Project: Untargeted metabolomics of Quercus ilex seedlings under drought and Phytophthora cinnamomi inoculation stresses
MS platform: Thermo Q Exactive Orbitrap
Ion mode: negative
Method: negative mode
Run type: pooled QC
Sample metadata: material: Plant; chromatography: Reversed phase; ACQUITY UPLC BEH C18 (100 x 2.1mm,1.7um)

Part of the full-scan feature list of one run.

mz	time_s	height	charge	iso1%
584.1056	282	5.4e5	-	-
555.1716	282	5.3e5	-	-
407.1555	282	5.2e5	-	-
377.1814	282	5.1e5	-	-
157.0505	283	2.7e6	-	-
305.1241	283	8.8e5	-	-
453.1765	283	8.3e5	-	-
219.1237	283	4.9e5	-	-
679.2020	283	4.5e5	-	-
662.0546	283	4.5e5	2	69
677.1872	283	4.4e5	-	-
329.0877	284	3.0e6	-	-
409.0597	284	2.6e6	-	-
112.9819	284	2.1e6	-	-
395.1921	284	1.9e6	1	21
533.1873	284	1.2e6	-	-
407.1346	284	1.0e6	-	-
545.1665	284	7.1e5	-	-
525.2187	284	6.2e5	-	-
443.0806	284	5.9e5	-	-
652.1324	284	5.1e5	-	-
487.1822	284	4.6e5	-	-
427.0646	284	4.4e5	-	-
517.1922	285	1.6e6	-	-
609.1461	285	1.0e6	-	-
523.2034	285	9.9e5	-	-
399.0926	285	8.2e5	-	-
398.0879	285	7.8e5	-	-
947.0780	285	6.4e5	2	91
405.0806	285	6.3e5	-	-
377.0876	285	5.6e5	-	-
552.0468	285	5.5e5	-	-
985.0758	285	4.7e5	-	-
435.0695	285	4.5e5	-	-
447.1508	285	4.1e6	1	20
307.0856	285	4.1e6	-	-
407.0982	285	2.8e6	1	24
443.1558	285	2.4e6	1	19
248.9603	285	1.6e6	-	-
221.0818	285	8.1e5	-	-
621.1976	285	7.3e5	-	-
239.0924	285	6.9e5	-	-
515.1382	285	5.4e5	-	-
499.1226	285	4.6e5	-	-
541.1924	286	3.0e6	1	25
627.2293	286	2.4e6	1	29
417.1402	286	2.1e6	-	-
587.1979	286	1.6e6	-	-
475.1820	286	1.0e6	-	-
521.1870	286	1.0e6	1	20
433.1352	286	9.4e5	-	-
413.0700	286	8.6e5	-	-
369.0825	286	7.6e5	-	-
333.0615	286	7.5e5	-	-
663.0616	286	6.0e5	2	57
473.1663	286	5.9e5	-	-
601.2137	286	5.5e5	-	-
555.2081	286	5.1e5	-	-
535.2030	286	4.4e5	-	-
315.1197	286	4.4e5	-	-
561.1399	287	2.1e6	1	36
465.1038	287	2.0e6	1	22
431.1193	287	1.8e6	-	-
377.1815	287	1.1e6	-	-
299.0770	287	1.1e6	-	-
347.1344	287	7.9e5	-	-
595.0936	287	5.5e5	-	-
345.0825	287	5.4e5	-	-
948.0861	288	2.7e6	2	99
385.1139	288	1.8e6	1	19
986.0839	288	1.7e6	2	102
135.0451	288	1.2e6	-	-
525.1978	288	6.9e5	1	25
104.1251	288	5.3e5	-	-
104.1229	288	5.1e5	-	-
104.1809	288	4.9e5	-	-
104.1787	288	4.6e5	-	-
729.1460	289	2.2e6	1	41
425.0855	289	1.9e6	1	15
395.0957	289	1.8e6	1	17
403.1608	289	1.5e6	-	-
263.0594	289	1.0e6	-	-
419.1559	289	7.9e5	-	-
441.1015	289	4.6e5	-	-
593.1304	289	4.4e5	-	-
521.2030	290	4.4e6	1	31
431.1921	290	4.3e6	1	20
407.1095	290	2.5e6	-	-
351.1295	290	1.7e6	-	-
567.2090	290	1.7e6	1	30
543.1928	290	1.6e6	1	26
189.0768	290	1.5e6	-	-
411.1872	290	1.1e6	-	-
583.2040	290	9.1e5	-	-
509.1507	290	9.0e5	-	-
449.1068	290	8.9e5	-	-
241.0717	290	5.8e5	-	-
449.1449	290	4.7e5	-	-
567.1693	290	4.7e5	-	-
491.1774	290	1.4e6	-	-
172.0979	290	1.2e6	-	-
465.1225	290	1.0e6	-	-
343.1397	290	1.0e6	-	-
409.1503	290	7.4e5	1	19
569.1874	290	6.7e5	1	26
617.1299	290	6.1e5	1	35
425.1429	290	6.1e5	-	-
321.1091	290	5.7e5	-	-
589.1917	290	4.5e5	-	-
287.0561	291	2.8e6	1	17
677.0599	291	1.5e6	2	68
201.1132	291	1.5e6	-	-
473.1663	291	7.1e5	-	-
365.1815	291	7.1e5	-	-
387.1660	291	5.3e5	-	-
247.1186	291	4.4e5	-	-
391.1609	292	1.6e6	-	-
545.2086	292	1.2e6	1	19
198.9363	292	1.1e6	-	-
659.1981	292	8.6e5	-	-
675.2083	292	7.6e5	-	-
373.0928	292	6.4e5	-	-
451.0881	292	5.5e5	-	-
349.1502	292	4.8e5	-	-
363.1085	292	4.4e5	-	-
393.1767	293	3.2e6	1	19
100.9335	293	2.6e6	-	-
78.9590	293	2.6e6	-	-
583.1823	293	1.3e6	1	32
427.1820	293	1.3e6	1	19
447.1872	293	7.3e5	-	-
565.1675	293	6.5e5	-	-
495.1146	293	6.1e5	-	-
355.1034	293	5.4e5	-	-
587.1979	294	3.7e6	1	31
229.0481	294	1.8e6	-	-
251.0301	294	1.6e6	-	-
403.1608	294	1.2e6	-	-
627.1718	294	8.3e5	-	-
285.1328	294	7.7e5	-	-
439.1067	294	6.7e5	-	-
595.0940	294	6.5e5	-	-
267.0460	294	6.5e5	-	-
555.2079	294	4.6e5	-	-
305.0302	294	4.4e5	-	-
539.1768	295	4.5e6	1	26
525.2186	295	1.3e6	1	30
405.1301	295	1.3e6	1	27
557.1481	295	9.8e5	-	-
363.1660	295	9.6e5	-	-
527.1981	295	9.5e5	1	29
609.1804	295	9.2e5	-	-
609.1093	295	7.3e5	-	-
489.1619	295	6.1e5	-	-
519.2070	295	5.4e5	1	31
275.9936	295	5.1e5	-	-
259.1186	295	5.0e5	-	-
261.0291	295	4.8e5	-	-
637.1545	295	4.6e5	1	33
377.1815	295	3.0e6	1	16
571.2031	295	2.3e6	1	27
351.1294	295	1.1e6	-	-
360.1088	295	7.4e5	-	-
527.2348	295	6.8e5	-	-
100.9335	296	3.4e6	-	-
451.2184	296	3.1e6	1	20
563.2342	296	1.4e6	-	-
525.1614	296	9.5e5	-	-
444.1301	296	8.7e5	-	-
543.0414	296	8.0e5	2	42
483.1151	296	7.2e5	-	-
305.1604	296	5.4e5	-	-
295.0797	296	5.1e5	-	-
421.1366	296	5.0e5	-	-
132.8678	296	4.4e5	-	-
313.0564	297	2.7e6	-	-
110.9757	297	2.2e6	-	-
199.0975	297	1.8e6	-	-
357.1187	297	1.3e6	-	-
271.1187	297	1.0e6	-	-
385.1860	297	9.1e5	-	-
523.1450	297	8.2e5	1	24
467.1198	297	6.4e5	-	-
275.0197	297	5.3e5	-	-
431.1190	297	5.3e5	-	-
245.1029	297	4.7e5	-	-
561.1787	297	4.5e5	-	-
439.1825	297	4.3e5	-	-
927.1110	298	1.9e6	1	42
407.1095	298	1.8e6	1	16
531.0388	298	1.5e6	-	-
629.0782	298	7.1e5	-	-
299.0900	298	6.6e5	-	-
689.2119	298	5.9e5	-	-
587.3072	299	3.5e6	1	30
448.1821	299	2.6e6	1	23
503.1226	299	2.4e6	1	25
551.1510	299	2.0e6	1	21
497.1697	299	1.7e6	1	23
305.1240	299	1.7e6	-	-
